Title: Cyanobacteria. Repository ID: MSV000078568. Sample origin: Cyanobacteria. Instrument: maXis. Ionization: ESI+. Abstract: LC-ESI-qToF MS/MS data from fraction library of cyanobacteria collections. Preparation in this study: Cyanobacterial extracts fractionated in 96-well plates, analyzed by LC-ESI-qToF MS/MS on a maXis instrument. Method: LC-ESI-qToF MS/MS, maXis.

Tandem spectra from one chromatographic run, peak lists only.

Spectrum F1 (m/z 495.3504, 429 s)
108.054 25, 121.100 25, 145.102 26, 179.066 28, 181.048 24, 187.075 26, 206.117 29, 209.126 38, 214.134 31, 221.063 31, 231.102 32, 237.772 25, 251.057 31, 291.160 27, 292.962 26, 309.171 30, 321.269 24, 333.199 25, 347.170 25, 403.306 26, 404.682 24, 417.266 38, 424.374 26, 463.317 50, 477.196 34, 492.300 25, 493.336 25, 495.345 999

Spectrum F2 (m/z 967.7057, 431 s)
226.944 70, 241.033 60, 399.021 66, 409.223 60, 424.890 60, 454.228 59, 465.346 62, 466.335 60, 469.183 60, 477.179 65, 478.301 65, 482.152 68, 495.345 999, 496.349 523, 497.358 148, 499.334 83, 509.322 66, 511.399 66, 522.226 66, 528.381 63, 557.289 79, 571.387 65, 592.153 66, 601.249 65, 631.356 60, 643.304 68, 652.804 66, 708.766 69

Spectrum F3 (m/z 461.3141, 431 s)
81.071 348, 105.069 488, 121.100 673, 131.093 370, 141.076 370, 161.098 363, 163.128 348, 163.149 348, 165.094 325, 173.134 325, 185.128 385, 188.110 348, 193.114 355, 219.138 340, 225.132 377, 233.231 436, 245.111 325, 252.137 370, 261.217 377, 291.156 348, 301.299 348, 377.192 377, 380.341 340, 394.161 385, 418.971 363, 426.299 333, 459.343 999, 459.772 385

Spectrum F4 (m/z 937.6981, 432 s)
448.091 53, 465.334 521, 466.341 313, 467.339 68, 495.346 999, 496.287 43, 496.348 405, 497.351 148, 776.290 41, 937.685 89

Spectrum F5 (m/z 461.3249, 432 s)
123.117 280, 147.162 293, 149.133 299, 161.127 274, 170.105 344, 176.160 299, 193.167 375, 201.164 299, 207.096 286, 229.161 547, 267.258 274, 309.265 274, 334.243 325, 344.299 331, 351.183 344, 355.279 344, 366.294 331, 383.258 325, 436.863 286, 441.336 280, 447.290 350, 452.301 318, 452.817 293, 458.229 331, 459.192 337, 459.305 382, 459.345 999, 461.319 922

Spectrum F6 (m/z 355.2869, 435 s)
109.104 87, 143.975 68, 147.046 63, 156.915 63, 161.976 73, 163.011 88, 175.126 73, 189.160 73, 192.098 65, 220.930 77, 226.940 65, 240.990 68, 254.205 70, 255.140 66, 261.276 106, 271.144 77, 281.114 97, 297.188 95, 309.185 78, 314.296 78, 315.187 136, 321.291 68, 330.119 97, 337.299 66, 339.379 75, 353.200 68, 353.266 225, 355.282 999

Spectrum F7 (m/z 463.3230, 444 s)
119.091 56, 137.061 64, 151.079 67, 153.056 104, 168.066 58, 173.098 56, 175.115 65, 183.108 67, 201.165 93, 232.836 63, 245.117 72, 269.253 62, 351.265 67, 358.731 64, 365.784 60, 396.243 59, 416.169 63, 421.251 63, 421.354 58, 423.319 65, 429.787 70, 447.285 80, 453.317 62, 460.356 67, 460.773 75, 460.917 59, 461.305 161, 463.322 999

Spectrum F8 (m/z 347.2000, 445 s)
105.067 54, 119.085 73, 145.071 57, 159.124 79, 162.136 58, 162.971 54, 163.077 63, 169.102 70, 174.095 67, 181.016 63, 185.125 57, 202.165 79, 207.202 63, 208.145 54, 218.196 64, 247.124 63, 247.165 64, 258.164 79, 267.218 72, 290.176 64, 295.246 55, 299.195 57, 303.240 73, 313.282 67, 318.176 77, 329.013 76, 345.178 61, 347.196 999

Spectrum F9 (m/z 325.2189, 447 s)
97.069 51, 107.093 77, 116.070 143, 119.086 55, 123.035 58, 123.114 47, 141.069 49, 151.150 46, 158.064 46, 162.138 50, 177.159 56, 187.148 60, 199.143 44, 207.219 51, 225.162 48, 227.089 44, 232.153 70, 245.120 49, 246.102 60, 267.905 53, 284.199 77, 285.283 46, 286.321 75, 292.166 70, 294.234 47, 323.148 48, 323.199 138, 325.214 999

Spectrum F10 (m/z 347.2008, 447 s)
111.083 59, 133.064 77, 142.118 65, 143.095 75, 155.088 58, 159.119 63, 161.063 58, 163.164 79, 227.104 56, 229.097 52, 229.212 100, 239.140 61, 267.218 59, 268.182 59, 270.927 66, 291.214 80, 315.198 89, 329.233 49, 331.277 80, 337.215 52, 345.153 79, 345.228 44, 347.196 999

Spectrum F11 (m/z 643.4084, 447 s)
163.085 61, 214.819 57, 221.181 63, 237.214 55, 277.217 63, 291.207 58, 308.929 63, 315.335 50, 325.208 61, 335.157 55, 340.163 57, 341.180 999, 342.180 307, 343.125 53, 343.182 58, 347.206 58, 353.158 79, 385.169 52, 462.293 50, 474.717 79, 510.320 50, 512.363 54, 515.815 58, 568.285 57, 615.366 67, 639.382 70, 641.317 58, 641.411 157

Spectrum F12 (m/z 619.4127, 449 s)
105.004 46, 194.994 56, 229.124 49, 279.238 50, 297.146 48, 307.158 50, 315.226 52, 317.181 72, 323.191 130, 325.215 58, 335.222 44, 339.177 91, 339.250 57, 341.178 999, 342.177 300, 343.189 135, 359.190 60, 373.274 47, 432.741 59, 468.803 44, 474.188 57, 535.209 47, 549.227 56, 600.426 54, 601.413 70, 602.435 45, 617.381 66, 617.448 63

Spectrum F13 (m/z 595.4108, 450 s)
317.179 999, 318.182 171, 319.183 49, 335.188 169

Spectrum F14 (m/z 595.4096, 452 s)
317.180 999, 318.183 332, 319.187 82, 335.190 128, 336.198 77

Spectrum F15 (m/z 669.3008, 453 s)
317.182 29, 335.195 16, 395.193 64, 468.244 14, 476.229 14, 491.208 37, 503.210 18, 517.224 13, 518.226 14, 521.219 26, 531.208 23, 549.220 25, 558.277 18, 575.257 17, 577.244 186, 578.245 58, 579.253 26, 605.235 55, 606.242 29, 624.235 13, 635.284 17, 651.280 322, 652.283 127, 653.292 34, 654.293 20, 667.309 35, 667.402 18, 669.295 999

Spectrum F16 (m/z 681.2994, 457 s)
201.094 62, 235.794 74, 351.285 87, 352.292 86, 353.263 96, 400.214 64, 401.269 68, 411.162 58, 479.264 57, 503.205 80, 516.230 83, 544.195 69, 561.206 79, 561.243 96, 589.243 333, 590.247 181, 591.254 93, 603.301 60, 617.248 120, 635.240 75, 663.281 492, 664.283 332, 665.285 153, 666.312 61, 677.448 71, 678.442 88, 679.291 61, 681.292 999

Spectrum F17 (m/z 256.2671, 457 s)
102.094 49, 107.082 41, 117.967 43, 128.135 39, 134.965 44, 146.099 42, 158.154 44, 160.107 37, 177.162 38, 181.104 36, 201.204 45, 213.023 38, 216.125 34, 216.849 32, 236.127 46, 240.271 34, 254.247 41, 256.265 999

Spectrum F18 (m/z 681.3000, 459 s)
241.101 75, 381.048 72, 404.305 90, 419.207 72, 489.193 96, 503.206 148, 507.230 74, 515.199 78, 517.195 77, 517.231 108, 519.195 102, 533.222 102, 543.213 126, 546.219 75, 553.255 72, 571.252 83, 589.243 932, 589.448 80, 590.246 719, 591.250 127, 592.258 86, 593.718 87, 617.239 303, 635.241 80, 663.279 586, 664.287 329, 665.284 92, 681.291 999

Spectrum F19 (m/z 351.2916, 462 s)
121.065 64, 136.979 92, 151.111 76, 158.931 72, 219.123 76, 225.129 65, 231.947 73, 246.096 73, 267.173 68, 269.265 78, 272.308 70, 276.151 73, 282.169 81, 283.193 70, 296.289 79, 297.181 123, 307.189 73, 307.256 75, 313.290 103, 320.199 82, 321.190 75, 332.273 70, 332.880 68, 333.246 72, 342.192 68, 349.185 366, 349.272 146, 351.288 999

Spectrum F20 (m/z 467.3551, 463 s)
111.077 100, 133.096 91, 159.114 78, 171.114 78, 182.164 78, 197.143 105, 216.070 83, 225.174 83, 237.165 78, 239.125 87, 261.195 102, 263.238 134, 263.765 92, 320.143 80, 382.015 82, 384.864 80, 386.185 83, 397.298 121, 406.181 94, 425.347 100, 427.265 107, 446.154 80, 453.338 80, 462.024 105, 463.394 80, 464.308 134, 465.333 958, 467.351 999

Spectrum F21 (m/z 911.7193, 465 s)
226.954 56, 331.158 42, 463.682 44, 464.338 40, 467.349 999, 468.353 362, 469.358 62, 907.576 47, 911.717 111

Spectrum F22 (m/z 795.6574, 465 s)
163.118 79, 219.097 90, 284.955 72, 285.103 91, 302.918 76, 308.088 81, 333.255 86, 345.238 74, 349.120 84, 349.229 74, 349.264 167, 351.243 77, 351.290 520, 352.293 193, 374.422 79, 375.297 90, 389.129 79, 459.057 88, 467.352 999, 468.351 390, 469.358 72, 485.371 72, 491.202 84, 567.186 81, 733.103 74, 743.594 76, 784.319 72, 793.566 135

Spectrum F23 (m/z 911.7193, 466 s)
465.323 46, 467.349 999, 468.353 354, 469.357 60, 911.707 125

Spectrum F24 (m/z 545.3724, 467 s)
157.107 52, 158.099 46, 185.142 43, 191.183 48, 211.154 51, 229.107 51, 289.184 40, 295.246 40, 297.854 63, 419.933 46, 430.357 49, 433.198 46, 441.279 49, 467.349 999, 468.352 254, 502.333 46, 503.224 42, 506.860 49, 508.506 46, 511.300 40, 512.805 40, 542.352 76, 543.358 85, 545.366 128

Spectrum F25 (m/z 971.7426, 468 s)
150.058 73, 225.090 75, 251.183 62, 259.105 66, 275.143 65, 405.330 76, 430.917 66, 434.187 83, 463.312 83, 464.328 134, 465.334 297, 466.340 141, 467.350 999, 468.349 348, 469.357 187, 477.309 66, 509.357 178, 510.361 106, 511.311 89, 525.359 141, 526.358 69, 527.370 924, 528.373 361, 529.377 186, 529.441 72, 550.389 90, 696.132 70, 971.738 134

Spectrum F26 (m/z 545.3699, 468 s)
123.121 90, 175.144 88, 181.099 90, 187.145 84, 249.112 82, 293.179 484, 311.190 223, 312.197 84, 333.054 102, 341.287 92, 410.358 92, 417.948 123, 421.144 84, 429.769 102, 447.210 86, 467.350 999, 468.010 90, 468.268 80, 468.348 778, 469.356 115, 485.342 94, 508.368 105, 514.337 98, 515.354 84, 515.846 82, 524.375 82, 542.485 86, 543.358 117

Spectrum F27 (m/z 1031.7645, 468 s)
370.036 66, 423.230 63, 431.103 62, 446.183 83, 464.327 112, 465.335 284, 465.383 66, 466.336 78, 481.330 80, 484.317 69, 509.355 269, 510.371 99, 518.322 66, 521.844 69, 525.360 70, 525.396 70, 526.365 70, 527.372 999, 528.372 575, 528.448 81, 529.415 66, 572.341 63, 580.356 71, 592.753 70, 621.264 69, 804.414 64, 804.505 64, 1029.732 73

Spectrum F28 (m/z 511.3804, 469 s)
107.850 89, 135.117 147, 149.133 84, 173.137 79, 195.210 79, 205.195 84, 237.221 248, 250.146 70, 252.200 80, 255.235 75, 256.226 97, 274.100 75, 296.193 85, 311.186 74, 344.652 97, 372.122 75, 466.307 102, 467.348 999, 468.352 937, 469.355 224, 469.436 75, 473.431 110, 476.326 92, 485.922 85, 491.444 84, 500.846 85, 509.306 82, 511.374 753

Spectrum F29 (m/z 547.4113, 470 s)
202.133 80, 225.123 93, 263.099 77, 265.163 110, 277.207 61, 293.181 999, 293.225 70, 294.184 412, 311.188 691, 312.194 110, 313.197 70, 329.196 259, 334.206 66, 370.147 85, 401.317 82, 404.177 66, 454.228 66, 467.348 260, 468.346 112, 481.282 75, 497.355 64, 509.295 62, 509.364 121, 522.253 64, 526.976 67, 529.414 78, 545.311 72, 547.405 428

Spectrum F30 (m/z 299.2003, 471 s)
97.060 520, 101.001 492, 136.124 661, 143.102 562, 154.126 408, 157.109 844, 162.001 746, 163.146 661, 164.152 577, 173.150 746, 177.130 577, 178.165 591, 186.156 788, 196.110 689, 201.023 577, 203.148 746, 220.222 535, 220.935 788, 221.219 633, 225.057 520, 238.233 647, 239.143 577, 256.233 999, 256.278 492, 257.247 352, 257.931 732, 264.133 535, 297.168 492

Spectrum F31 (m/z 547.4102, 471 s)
148.083 71, 172.042 57, 181.094 57, 181.163 57, 227.146 79, 245.154 65, 249.168 84, 249.190 66, 293.178 999, 294.183 295, 300.173 60, 305.277 59, 311.152 75, 311.190 494, 312.191 248, 313.203 57, 329.196 104, 330.198 69, 381.673 68, 397.237 56, 462.208 62, 466.333 65, 467.354 100, 481.195 65, 509.346 103, 510.266 62, 513.720 66, 545.346 57

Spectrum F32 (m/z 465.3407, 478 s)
105.069 44, 121.103 41, 134.094 48, 135.120 52, 161.131 43, 219.140 42, 222.191 44, 238.147 41, 295.920 51, 297.222 82, 298.135 42, 301.248 41, 320.231 59, 325.251 94, 326.248 42, 335.288 44, 358.218 52, 367.190 71, 396.223 45, 425.338 53, 426.347 81, 432.228 54, 445.368 97, 446.367 57, 458.173 48, 463.311 106, 463.778 65, 465.334 999

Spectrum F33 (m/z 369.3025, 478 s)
105.000 86, 111.037 61, 117.065 69, 153.074 86, 161.134 68, 167.102 66, 171.114 58, 187.055 83, 214.915 89, 220.935 64, 249.175 83, 256.271 59, 260.025 68, 261.153 66, 299.181 46, 299.236 61, 300.201 63, 304.252 61, 319.206 73, 341.240 79, 345.677 91, 367.194 155, 367.312 59, 369.297 999

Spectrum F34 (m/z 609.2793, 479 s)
91.960 464, 153.124 626, 175.081 474, 241.169 494, 248.277 565, 282.280 464, 295.225 686, 307.106 565, 309.205 484, 325.221 747, 347.745 535, 371.186 494, 379.181 524, 424.406 454, 470.248 515, 483.687 605, 487.211 524, 503.211 474, 505.256 535, 515.248 847, 518.234 807, 521.251 474, 522.267 494, 531.284 474, 559.237 999, 570.407 474, 591.263 585, 607.345 736

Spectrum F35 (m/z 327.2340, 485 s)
65.043 67, 105.070 60, 109.104 70, 126.101 66, 163.157 62, 198.133 62, 213.123 57, 226.048 49, 231.172 49, 237.129 50, 247.169 49, 259.084 67, 275.104 76, 285.281 83, 286.304 49, 287.194 74, 293.754 52, 325.184 57, 325.264 80, 327.229 999

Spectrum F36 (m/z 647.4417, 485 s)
132.058 81, 159.838 81, 215.106 70, 221.126 68, 307.201 62, 341.053 81, 343.195 999, 344.198 173, 345.201 109, 346.207 68, 347.201 87, 349.216 86, 361.204 185, 363.226 62, 364.161 63, 421.142 67, 465.690 81, 501.262 76, 504.216 78, 513.320 71, 600.431 63, 613.439 75, 635.250 70, 637.258 62, 637.303 73, 643.387 78, 645.400 84, 647.434 109

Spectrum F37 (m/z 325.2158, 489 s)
125.148 27, 159.117 28, 163.024 24, 163.098 34, 183.035 30, 194.161 30, 199.169 27, 207.176 24, 217.198 28, 232.141 32, 237.092 32, 241.194 29, 247.128 29, 263.161 31, 264.237 26, 269.315 26, 271.278 25, 278.229 27, 281.191 25, 283.053 29, 284.095 30, 286.320 37, 287.325 29, 305.184 26, 322.301 33, 323.191 24, 323.259 42, 325.212 999

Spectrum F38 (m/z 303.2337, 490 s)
75.103 33, 107.067 38, 137.973 36, 141.166 30, 154.098 30, 163.047 36, 163.143 32, 167.149 31, 175.152 30, 191.175 33, 193.131 34, 203.188 30, 207.136 30, 221.177 38, 222.103 39, 235.131 32, 239.165 31, 241.163 32, 243.164 35, 253.162 37, 264.066 38, 277.217 31, 285.825 32, 299.190 42, 301.136 32, 301.178 72, 301.216 38, 303.231 999

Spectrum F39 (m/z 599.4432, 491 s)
98.939 103, 151.108 99, 159.084 95, 192.907 91, 215.111 117, 246.846 89, 252.080 79, 285.099 97, 310.088 89, 313.208 89, 319.196 999, 320.198 340, 323.173 83, 325.216 163, 326.229 95, 326.272 79, 337.207 459, 338.210 181, 346.189 91, 408.213 85, 419.236 89, 420.125 89, 474.136 95, 475.320 89, 560.715 81, 581.354 129, 596.398 111, 599.441 113

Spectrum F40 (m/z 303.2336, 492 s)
107.068 37, 109.085 42, 110.970 39, 117.069 38, 123.042 38, 127.151 36, 131.091 37, 135.104 41, 140.053 39, 149.131 60, 151.082 36, 162.981 38, 171.114 36, 175.121 44, 189.089 45, 216.861 44, 217.163 40, 221.155 38, 226.128 46, 232.144 39, 241.990 40, 257.893 41, 262.139 38, 283.080 41, 287.254 45, 301.130 104, 301.211 40, 303.232 999

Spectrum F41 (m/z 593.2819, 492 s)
177.115 89, 199.067 73, 268.176 82, 279.076 79, 288.108 93, 325.231 129, 327.251 79, 397.238 88, 441.250 102, 450.196 93, 465.225 116, 467.181 89, 477.193 86, 478.180 75, 493.207 73, 496.589 75, 497.211 73, 521.259 98, 523.154 80, 525.156 104, 538.258 73, 550.313 88, 565.272 134, 566.266 98, 575.263 118, 590.393 80, 591.323 77, 593.276 999

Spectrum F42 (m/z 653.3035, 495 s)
163.070 122, 297.094 112, 314.224 103, 324.897 108, 325.123 110, 359.078 196, 372.092 135, 379.926 131, 468.210 127, 485.210 103, 488.210 152, 489.204 103, 491.202 133, 520.295 177, 534.255 114, 547.274 194, 548.279 196, 575.268 165, 576.267 177, 586.289 112, 603.266 103, 607.275 201, 614.258 122, 615.599 106, 617.275 125, 635.288 125, 636.264 106, 653.296 999

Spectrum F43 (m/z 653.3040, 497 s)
132.988 32, 226.947 39, 297.099 35, 362.120 35, 432.278 35, 447.206 33, 475.235 39, 487.222 67, 491.200 40, 502.227 48, 502.924 39, 517.299 33, 520.278 52, 533.250 37, 547.253 41, 548.277 59, 561.241 62, 576.270 77, 579.258 40, 601.645 39, 603.258 38, 607.281 35, 633.295 45, 635.284 132, 637.267 52, 646.273 54, 651.335 45, 653.295 999

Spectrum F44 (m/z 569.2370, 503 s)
109.100 75, 117.074 74, 151.114 59, 215.109 59, 226.953 151, 236.085 57, 274.883 63, 292.915 59, 294.934 98, 319.211 72, 327.236 60, 332.079 70, 383.328 57, 416.190 79, 429.239 68, 430.920 102, 430.984 61, 439.830 59, 477.158 57, 498.716 64, 503.339 63, 526.717 64, 527.362 121, 534.326 63, 566.321 75, 567.314 63, 567.365 80, 569.231 999

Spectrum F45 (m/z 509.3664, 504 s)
141.150 39, 217.118 51, 226.955 48, 239.143 53, 242.054 54, 282.113 40, 282.906 37, 288.912 37, 304.902 63, 306.889 48, 323.932 46, 327.189 37, 345.193 39, 347.230 38, 355.287 50, 367.160 37, 376.744 47, 376.782 47, 383.710 38, 396.318 41, 447.156 38, 465.337 47, 465.797 52, 467.383 39, 485.103 58, 507.258 41, 507.342 298, 509.360 999

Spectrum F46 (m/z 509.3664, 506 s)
168.058 37, 206.123 30, 211.148 31, 219.014 40, 226.954 72, 262.077 32, 263.125 34, 298.965 40, 303.115 31, 308.199 40, 317.215 29, 318.074 33, 357.277 28, 371.201 34, 372.168 31, 375.867 37, 376.296 38, 417.791 31, 443.246 31, 455.698 33, 464.376 33, 465.352 29, 467.701 35, 469.330 29, 483.933 31, 491.254 40, 507.326 95, 509.363 999

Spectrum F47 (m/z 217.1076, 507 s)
57.089 87, 119.052 92, 136.107 61, 142.100 92, 162.083 100, 163.027 90, 163.090 109, 166.119 102, 168.025 99, 170.009 66, 174.082 83, 176.081 77, 180.981 60, 182.092 117, 182.998 94, 187.132 73, 193.100 106, 195.027 66, 195.211 87, 215.065 75, 215.092 53, 215.135 78, 217.107 999

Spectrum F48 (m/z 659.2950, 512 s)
209.230 18, 243.131 15, 297.206 16, 329.074 16, 330.905 19, 335.224 15, 337.119 15, 348.099 16, 349.042 15, 349.095 17, 363.101 18, 379.252 15, 447.464 14, 456.987 15, 466.511 14, 514.358 14, 552.270 17, 610.048 16, 618.552 17, 621.773 17, 637.218 16, 637.307 16, 642.474 16, 642.731 15, 651.760 15, 657.375 30, 657.460 19, 659.289 999

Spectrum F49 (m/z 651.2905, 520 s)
188.961 43, 225.025 46, 226.955 44, 261.054 56, 291.146 42, 373.079 47, 430.908 44, 466.665 44, 487.225 69, 489.531 47, 499.040 56, 516.263 50, 517.230 43, 518.232 82, 522.564 45, 544.862 48, 546.229 43, 573.248 183, 574.255 106, 575.260 58, 582.166 48, 601.252 60, 609.344 44, 633.268 307, 634.271 229, 635.267 76, 649.435 60, 651.284 999

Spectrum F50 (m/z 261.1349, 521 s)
97.993 66, 121.025 56, 130.846 63, 143.992 59, 150.156 84, 161.101 73, 172.123 66, 172.876 60, 181.048 53, 190.900 71, 195.102 53, 204.968 61, 208.091 60, 208.163 59, 209.186 63, 214.890 53, 219.032 57, 219.092 71, 220.099 66, 229.863 54, 241.105 64, 246.165 73, 258.285 124, 259.118 119, 259.221 59, 259.283 189, 261.132 999

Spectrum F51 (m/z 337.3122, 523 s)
97.105 138, 111.121 241, 135.011 157, 143.145 164, 155.189 154, 157.102 177, 169.195 138, 212.251 154, 227.233 157, 257.245 344, 273.185 144, 273.225 167, 276.222 337, 276.725 148, 277.223 144, 285.163 167, 285.224 225, 285.724 154, 294.234 247, 295.197 999, 296.198 623, 297.352 170, 297.905 132, 303.231 164, 303.305 148, 313.206 331, 331.212 283, 335.287 247
